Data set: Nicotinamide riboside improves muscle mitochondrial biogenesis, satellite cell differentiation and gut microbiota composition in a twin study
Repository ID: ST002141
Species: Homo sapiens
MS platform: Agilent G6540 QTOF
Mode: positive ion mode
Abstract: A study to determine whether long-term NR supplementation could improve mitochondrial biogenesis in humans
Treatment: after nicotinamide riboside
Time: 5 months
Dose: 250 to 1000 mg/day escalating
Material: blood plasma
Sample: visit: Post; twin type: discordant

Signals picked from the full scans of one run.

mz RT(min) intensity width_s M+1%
715.574 1.02 2.6e3 5 61
184.074 1.04 3.3e3 8 -
703.576 1.05 2.4e5 5 39
286.202 1.05 1.1e5 4 14
61.040 1.05 3.8e4 3 -
121.072 1.05 7.3e3 3 -
701.560 1.06 1.5e5 6 41
274.202 1.06 4.0e3 4 21
689.559 1.07 1.8e4 5 43
418.207 1.07 5.8e3 3 30
675.544 1.09 7.3e4 4 39
673.528 1.09 2.0e4 4 42
414.300 1.10 3.0e3 4 25
432.311 1.11 5.0e3 4 25
360.275 1.12 9.8e3 3 23
142.123 1.12 5.6e3 6 -
220.119 1.12 4.0e3 3 -
566.428 1.12 3.8e3 4 43
647.512 1.13 8.5e3 4 40
450.322 1.13 3.9e3 3 28
358.259 1.13 3.2e3 4 -
120.065 1.14 3.9e3 4 -
139.050 1.15 6.9e3 3 -
438.379 1.15 4.7e3 45 -
645.495 1.15 3.2e3 4 42
272.187 1.15 2.5e3 4 -
284.185 1.15 2.4e3 4 -
144.982 1.16 8.0e3 16 -
626.301 1.16 2.5e3 2 37
260.186 1.17 2.5e4 3 17
192.160 1.17 1.5e4 3 12
508.376 1.17 6.9e3 4 34
506.360 1.19 7.7e3 4 29
619.481 1.19 3.3e3 4 34
550.387 1.19 2.9e3 4 36
568.340 1.20 3.5e4 4 32
494.360 1.20 4.1e3 4 32
118.086 1.20 3.4e3 23 -
544.340 1.21 7.5e4 4 30
548.368 1.21 4.6e3 4 28
546.355 1.22 3.2e4 4 29
146.980 1.22 4.2e3 16 -
1067.702 1.22 4.1e3 4 59
524.372 1.23 2.6e5 4 26
1003.708 1.23 3.0e3 3 66
480.345 1.24 7.6e4 4 27
1045.718 1.24 1.2e4 3 55
1001.692 1.24 3.8e3 3 62
522.357 1.25 4.0e5 4 28
542.324 1.25 1.6e4 4 31
1043.702 1.25 1.3e4 4 52
592.470 1.26 3.6e3 4 46
103.955 1.26 2.8e3 16 -
1041.687 1.27 1.6e4 3 43
510.356 1.27 1.4e4 4 29
118.122 1.27 4.2e3 3 -
520.341 1.28 6.1e5 3 27
1039.672 1.28 2.3e4 6 56
1015.673 1.29 6.9e4 4 53
552.401 1.29 6.0e3 4 29
508.341 1.29 3.4e3 4 23
991.674 1.30 1.2e5 3 51
184.074 1.30 2.5e4 4 6
332.243 1.30 2.5e4 3 19
478.329 1.30 4.6e3 4 25
534.296 1.30 3.5e3 4 33
496.340 1.31 1.5e6 3 26
550.386 1.31 2.3e4 4 31
518.323 1.31 1.6e4 4 33
572.369 1.31 9.9e3 4 31
1013.657 1.31 3.6e3 2 62
568.341 1.32 3.0e5 3 31
1063.673 1.32 3.5e4 3 60
1135.671 1.32 3.9e3 2 60
989.657 1.32 3.2e3 2 51
494.324 1.33 2.9e4 4 26
1019.703 1.33 1.6e4 3 52
1111.671 1.33 8.7e3 2 56
1087.672 1.33 7.0e3 4 67
538.387 1.33 4.9e3 3 28
570.457 1.33 2.6e3 155 -
544.341 1.34 4.3e5 4 28
1091.703 1.34 8.1e3 3 61
1089.684 1.34 5.8e3 5 56
566.322 1.34 2.4e3 4 46
482.324 1.35 6.9e3 4 30
536.371 1.35 4.3e3 4 24
158.104 1.35 3.8e3 5 -
59.060 1.35 3.8e3 4 -
114.066 1.36 2.1e6 3 4
227.126 1.36 1.1e6 3 10
546.355 1.36 1.5e5 5 27
1067.703 1.36 2.6e4 4 56
86.071 1.36 1.0e4 4 -
506.360 1.36 2.6e3 4 32
524.372 1.37 1.3e6 4 28
289.047 1.37 1.1e4 4 13
1045.720 1.38 1.1e5 3 50
1065.688 1.38 1.9e4 4 58
158.155 1.38 3.3e3 4 13
522.356 1.39 2.6e6 4 27
1043.706 1.39 1.6e5 3 54
542.325 1.39 1.0e5 4 29
246.171 1.39 4.2e4 4 14
504.345 1.39 4.6e3 4 30
560.311 1.39 3.4e3 3 24
468.309 1.40 1.7e4 3 28
1063.673 1.40 1.5e4 4 57
1031.704 1.40 1.0e4 3 47
1041.690 1.41 2.2e5 3 47
510.357 1.41 9.9e4 4 27
1061.658 1.41 8.1e3 2 54
280.155 1.41 6.2e3 3 -
682.329 1.41 4.0e3 3 38
987.642 1.41 2.8e3 3 48
520.341 1.42 3.7e6 3 27
1039.676 1.42 3.0e5 2 58
1029.691 1.42 1.3e4 3 56
502.330 1.42 5.2e3 3 33
1559.005 1.42 3.5e3 2 71
558.296 1.42 2.8e3 4 29
1037.656 1.43 7.1e3 4 56
1535.005 1.43 5.8e3 3 98
1015.675 1.44 5.6e5 4 56
1511.004 1.44 1.1e4 3 82
125.000 1.44 6.0e3 7 -
166.063 1.44 2.4e3 5 -
508.374 1.45 3.0e4 4 28
184.073 1.45 2.7e4 5 -
478.329 1.45 1.2e4 4 32
1003.699 1.45 6.4e3 4 57
496.341 1.46 7.4e6 4 26
991.674 1.46 1.0e6 4 52
1487.004 1.46 1.6e4 3 78
313.274 1.46 2.8e3 4 21
1013.656 1.47 2.2e4 4 49
534.296 1.47 7.2e3 6 28
258.110 1.47 3.4e3 5 -
518.324 1.49 7.1e4 4 28
989.657 1.49 4.1e4 3 55
494.325 1.50 2.8e5 4 25
202.180 1.51 1.3e4 3 12
977.661 1.51 1.0e4 3 54
508.340 1.51 7.7e3 3 32
482.326 1.52 9.7e4 4 26
640.317 1.52 2.8e3 3 26
483.361 1.53 2.2e4 3 17
266.139 1.53 3.5e3 4 22
492.309 1.53 2.6e3 5 37
137.046 1.54 5.8e4 3 7
250.105 1.54 2.8e3 4 -
468.309 1.57 1.7e5 3 23
247.145 1.57 7.9e4 3 16
188.071 1.57 7.7e3 3 12
963.642 1.57 4.0e3 4 64
490.291 1.58 4.0e3 4 28
244.154 1.58 3.7e3 3 19
76.076 1.64 1.5e4 3 6
151.144 1.64 1.4e4 2 -
166.073 1.64 1.2e4 3 -
258.109 1.65 3.2e3 4 -
112.050 1.65 2.4e3 3 -
304.212 1.68 2.9e4 4 20
232.155 1.71 1.5e5 3 13
181.053 1.71 5.1e3 3 -
228.196 1.72 2.6e3 105 -
526.292 1.73 7.7e3 4 -
502.293 1.76 5.3e3 4 26
177.102 1.77 4.4e3 3 18
189.073 1.77 2.7e3 3 -
160.076 1.78 4.1e3 3 -
512.335 1.80 3.9e3 6 35
540.366 1.80 3.1e3 5 31
482.324 1.80 2.6e3 4 21
438.298 1.80 2.4e3 4 28
480.308 1.82 3.8e3 4 33
922.010 1.83 9.8e3 34 -
121.051 1.84 9.4e3 104 -
312.131 1.86 3.3e3 4 -
478.293 1.88 7.7e3 4 29
271.093 1.89 5.6e3 4 15
199.083 1.89 4.5e3 4 -
240.102 1.92 5.3e3 4 19
599.202 1.92 4.9e3 4 32
454.293 1.92 3.6e3 4 29
626.301 1.93 2.8e3 4 37
338.342 1.95 5.5e3 102 -
526.294 1.97 4.7e4 5 30
548.275 1.97 1.0e4 4 35
198.128 1.97 3.1e3 104 22
1051.579 1.98 3.1e3 3 64
350.326 2.00 2.4e3 108 -
502.293 2.01 2.6e4 4 28
352.166 2.01 2.6e3 4 25
243.134 2.01 2.5e3 4 -
512.335 2.02 2.6e4 6 33
524.276 2.02 6.8e3 4 25
534.316 2.05 2.5e3 6 29
482.324 2.06 1.1e4 4 26
144.982 2.06 9.1e3 104 -
504.306 2.06 6.7e3 4 27
265.119 2.09 7.8e4 4 13
480.308 2.09 2.1e4 4 25
309.156 2.09 1.1e4 5 19
303.075 2.09 4.8e3 4 21
551.211 2.09 3.3e3 4 41
130.050 2.09 3.0e3 4 16
287.100 2.10 2.9e4 4 16
478.293 2.16 4.3e4 4 26
955.578 2.16 3.4e3 4 51
500.275 2.17 1.1e4 5 32
454.293 2.21 1.8e4 4 26
476.275 2.21 6.7e3 5 27
482.405 2.24 4.1e3 104 -
160.133 2.25 1.8e5 4 9
218.139 2.25 9.9e4 4 12
310.311 2.33 4.0e3 107 -
250.144 2.36 3.5e3 4 -
137.071 2.40 1.7e4 4 10
284.295 2.43 2.9e3 107 -
103.955 2.55 3.4e3 99 -
146.980 2.56 4.3e3 104 12
276.183 2.56 2.9e3 3 16
118.086 2.57 5.1e3 106 -
209.102 2.65 2.9e3 4 -
408.368 2.74 2.4e3 109 -
263.111 2.85 3.3e3 6 -
627.535 2.85 3.1e3 6 63
130.159 2.87 3.1e3 110 -
84.911 3.12 4.8e3 4 -
468.390 3.12 2.6e3 101 -
204.124 3.22 8.9e5 5 9
145.050 3.22 3.1e3 4 -
85.028 3.22 3.0e3 4 -
242.079 3.28 3.6e3 5 -
542.731 3.29 6.8e3 8 12
794.614 3.30 3.3e3 7 15
626.692 3.30 3.0e3 7 -
880.574 3.30 2.9e3 7 -
1048.497 3.30 2.7e3 7 -
1046.499 3.30 2.6e3 7 -
962.537 3.31 2.8e3 7 51
1130.461 3.31 2.4e3 7 -
79.990 3.32 4.2e4 9 -
458.770 3.32 5.0e3 7 -
1132.458 3.32 3.3e3 6 -
710.653 3.32 3.1e3 7 -
122.924 3.34 4.5e4 6 1
290.848 3.34 1.6e4 7 -
206.886 3.34 1.4e4 6 3
292.846 3.34 4.6e3 7 -
374.809 3.34 2.5e3 7 -
878.576 3.35 3.1e3 7 -
81.988 3.36 3.8e3 9 -
196.074 3.37 3.1e3 4 -
158.118 3.40 5.2e3 5 11
376.299 3.42 2.7e3 3 -
112.896 3.43 2.0e4 15 -
262.759 3.43 3.1e3 13 -
336.691 3.43 2.6e3 12 -
260.762 3.43 2.5e3 7 -
173.092 3.52 3.6e3 5 -
922.010 3.53 5.7e3 13 23
338.342 3.54 3.8e4 7 26
158.068 3.54 2.7e3 10 -
146.082 3.54 2.4e3 4 -
114.893 3.55 9.4e3 14 -
186.828 3.55 2.6e3 13 -
79.990 3.57 3.5e3 23 -
382.379 3.58 6.6e3 9 -
146.118 3.60 3.5e4 6 10
526.431 3.62 3.0e3 71 -
350.326 3.65 2.7e3 31 -
284.295 3.76 2.7e3 45 -
286.129 3.78 6.8e3 6 18
151.096 3.78 2.6e3 68 -
262.165 3.80 2.8e3 5 -
310.311 3.81 3.4e3 34 28
144.102 3.86 7.2e4 6 8
175.108 3.87 3.3e3 6 19
438.379 3.90 4.5e3 68 -
468.390 3.91 2.5e3 53 -
198.128 3.96 2.7e3 69 -
130.159 3.98 3.3e3 47 -
484.233 3.99 1.7e4 6 29
178.086 4.00 5.0e3 4 11
482.405 4.00 3.8e3 59 -
59.073 4.06 8.1e3 6 -
176.140 4.06 4.0e3 5 14
118.086 4.07 1.2e6 5 5
235.166 4.07 1.0e4 3 11
162.124 4.07 7.9e3 5 12
58.065 4.07 5.1e3 5 -
156.042 4.07 4.7e3 5 -
140.069 4.07 2.6e3 5 13
394.353 4.11 3.9e3 68 -
125.107 4.13 2.5e3 63 13
130.086 4.21 2.9e4 4 8
166.087 4.25 3.1e5 4 9
120.081 4.25 4.8e4 4 10
132.102 4.32 4.3e5 4 7
86.096 4.32 7.7e4 3 6
186.113 4.32 7.4e3 4 14
202.119 4.33 4.5e3 5 12
205.098 4.36 3.5e5 4 12
188.071 4.36 1.0e5 4 14
243.054 4.36 9.7e3 3 12
159.092 4.36 8.1e3 4 19
146.060 4.36 5.8e3 4 -
132.081 4.36 3.9e3 4 -
409.187 4.36 3.6e3 3 29
144.081 4.36 3.3e3 4 -
143.073 4.36 3.2e3 3 -
227.079 4.36 2.9e3 2 -
118.065 4.36 2.8e3 4 -
117.058 4.36 2.6e3 3 -
209.092 4.37 1.6e4 4 15
192.066 4.37 3.5e3 4 9
195.123 4.37 2.4e3 45 -
176.129 4.38 3.7e3 5 18
121.051 4.43 7.9e3 68 -
130.086 4.43 3.4e3 4 -
144.102 4.44 2.5e4 4 9
229.155 4.46 1.7e4 4 13
144.982 4.49 5.4e3 53 -
148.097 4.50 1.0e4 4 -
202.119 4.51 3.6e3 4 -
138.055 4.54 3.4e5 4 7
132.102 4.55 2.6e5 4 8
86.096 4.55 5.2e4 4 5
248.150 4.55 4.8e3 5 -
122.081 4.64 2.6e3 7 -
194.118 4.66 3.1e3 37 -
146.980 4.66 2.9e3 50 -
64.016 4.71 3.0e4 9 -
770.849 4.71 5.7e3 11 16
906.823 4.71 4.9e3 10 -
226.951 4.72 8.8e4 5 4
90.977 4.72 7.6e4 6 -
362.926 4.72 1.6e4 6 7
294.939 4.72 1.3e4 6 6
566.887 4.72 8.8e3 9 9
634.875 4.72 7.1e3 9 -
158.964 4.73 3.2e4 7 3
430.913 4.73 1.4e4 6 -
498.900 4.73 1.0e4 8 9
702.862 4.73 6.4e3 10 13
974.811 4.73 4.6e3 10 19
1518.709 4.75 2.4e3 9 -
838.837 4.76 5.7e3 10 -
105.042 4.76 4.2e3 8 10
1246.760 4.77 3.3e3 10 -
1314.746 4.79 3.3e3 9 24
1450.720 4.79 2.6e3 9 27
1042.798 4.80 5.2e3 10 -
1178.774 4.80 4.5e3 10 21
1110.786 4.80 4.0e3 10 -
1382.734 4.81 3.0e3 9 27
161.129 4.85 3.8e3 5 17
150.058 4.89 1.2e4 3 6
144.982 4.92 4.8e3 15 -
203.139 4.97 2.9e3 3 -
213.000 5.05 6.0e3 4 7
403.010 5.05 5.6e3 3 12
122.081 5.11 1.3e4 7 -
118.086 5.12 1.6e5 3 5
72.081 5.12 3.6e4 3 6
162.113 5.14 3.1e6 3 7
116.071 5.14 7.1e5 3 5
160.035 5.14 1.8e4 2 7
184.095 5.14 1.2e4 3 11
138.053 5.14 9.7e3 3 12
323.218 5.14 3.4e3 3 -
70.065 5.15 6.9e4 3 5
158.964 5.15 4.7e3 3 -
296.010 5.15 4.1e3 3 -
146.081 5.18 2.5e3 3 -
229.155 5.23 8.7e3 7 16
195.122 5.27 3.9e3 33 -
204.056 5.29 4.7e3 3 -
430.162 5.32 2.9e3 16 27
182.082 5.33 8.3e4 3 10
204.062 5.33 2.2e4 2 15
165.055 5.33 8.6e3 3 11
136.076 5.33 7.3e3 3 9
220.037 5.33 4.2e3 2 -
226.045 5.33 2.9e3 4 -
276.144 5.39 3.2e3 4 -
123.085 5.42 4.2e3 24 -
144.102 5.42 4.0e3 4 -
360.324 5.43 8.2e3 16 -
383.116 5.44 7.8e4 13 14
122.081 5.45 8.3e4 24 -
198.097 5.47 5.9e3 13 -
173.092 5.49 3.2e3 4 -
219.027 5.52 1.7e4 13 -
203.053 5.53 2.4e5 12 7
141.066 5.54 1.3e4 3 8
194.118 5.57 5.3e3 93 -
143.082 5.58 2.4e3 3 -
